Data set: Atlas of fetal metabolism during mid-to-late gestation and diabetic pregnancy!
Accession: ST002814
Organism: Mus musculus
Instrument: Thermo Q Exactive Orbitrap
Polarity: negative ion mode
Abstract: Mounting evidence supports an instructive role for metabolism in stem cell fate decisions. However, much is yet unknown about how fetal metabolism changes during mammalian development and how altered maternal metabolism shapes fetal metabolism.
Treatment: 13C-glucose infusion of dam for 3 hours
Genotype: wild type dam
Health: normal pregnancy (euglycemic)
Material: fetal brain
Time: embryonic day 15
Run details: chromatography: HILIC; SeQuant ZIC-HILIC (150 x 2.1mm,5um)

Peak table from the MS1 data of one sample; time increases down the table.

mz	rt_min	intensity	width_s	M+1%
166.0754	0.38	2.4e4	27	-
167.0524	0.50	2.0e4	18	-
182.9873	0.78	9.1e4	20	-
182.9346	0.85	1.2e5	34	-
166.0646	0.85	1.4e4	24	-
167.0524	0.90	1.8e4	20	-
94.9916	0.90	1.4e4	31	-
182.8950	0.96	5.6e4	34	-
165.9945	0.96	1.9e4	20	-
184.8910	0.96	1.8e4	27	-
154.9459	1.07	1.9e4	58	-
184.9370	1.07	1.6e4	21	-
134.9717	1.13	1.4e4	69	-
166.0769	1.18	3.5e4	76	-
166.0311	1.18	2.9e4	20	-
94.9893	1.18	1.2e4	69	-
232.9239	1.24	1.8e4	62	-
165.9971	1.30	2.8e4	17	-
182.9370	1.35	1.2e5	41	-
182.8972	1.35	1.1e5	56	-
184.9335	1.35	4.1e4	26	-
806.4963	1.40	2.0e5	15	41
832.5121	1.40	1.7e5	17	54
865.5005	1.40	1.7e5	15	57
760.5146	1.40	1.3e5	30	-
808.5105	1.40	1.1e5	14	-
745.5013	1.40	8.7e4	12	-
819.5166	1.40	8.4e4	15	-
758.4955	1.40	6.4e4	11	-
878.4959	1.40	5.9e4	21	-
880.5097	1.40	4.1e4	12	-
772.5269	1.45	2.0e5	23	72
470.2558	1.45	1.5e5	23	-
469.2484	1.45	1.1e5	21	-
121.3211	1.45	9.9e4	21	-
838.5593	1.45	9.0e4	17	-
416.7599	1.45	7.5e4	21	-
714.5065	1.45	7.3e4	30	-
736.4909	1.45	7.0e4	32	-
546.9445	1.45	6.2e4	14	-
